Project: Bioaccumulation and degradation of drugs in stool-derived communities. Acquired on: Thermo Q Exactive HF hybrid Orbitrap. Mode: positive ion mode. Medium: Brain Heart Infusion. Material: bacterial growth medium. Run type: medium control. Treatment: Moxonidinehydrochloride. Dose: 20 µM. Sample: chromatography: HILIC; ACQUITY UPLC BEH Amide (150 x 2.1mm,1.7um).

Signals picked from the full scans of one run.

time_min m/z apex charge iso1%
2.13 538.2741 4.5e5 - -
2.14 140.0898 4.6e6 - -
2.14 324.1456 3.3e6 - -
2.14 195.1606 3.1e6 1 16
2.14 169.0971 3.0e6 - -
2.14 344.1817 1.8e6 - -
2.14 67.5473 9.0e5 - -
2.14 544.3133 7.9e5 - -
2.14 431.2321 7.9e5 - -
2.14 790.4134 7.5e5 - -
2.14 350.2069 6.5e5 - -
2.14 67.5485 6.5e5 - -
2.14 387.2601 6.4e5 - -
2.14 512.3446 5.0e5 - -
2.14 185.0921 4.6e5 - -
2.14 304.1767 4.1e6 - -
2.14 83.0496 3.4e6 - -
2.14 224.1758 2.6e6 - -
2.14 207.1130 1.0e6 - -
2.14 271.1896 7.8e5 - -
2.14 273.1449 5.9e5 - -
2.14 137.0711 5.9e5 - -
2.14 364.2233 5.8e5 - -
2.14 98.0716 5.0e5 - -
2.14 289.1662 4.9e5 - -
2.15 297.1268 2.5e6 - -
2.15 183.1128 1.9e6 - -
2.15 528.2486 1.7e6 - -
2.15 242.1134 1.4e6 - -
2.15 202.1551 1.0e6 - -
2.15 386.2760 7.3e5 - -
2.15 118.0977 7.2e5 - -
2.15 754.4499 7.2e5 1 45
2.15 396.2242 5.8e5 - -
2.15 275.1057 5.6e5 - -
2.15 253.1184 5.0e5 - -
2.15 497.3445 4.9e5 - -
2.15 429.2346 3.3e5 - -
2.16 440.2951 4.4e6 - -
2.16 293.1721 3.4e6 - -
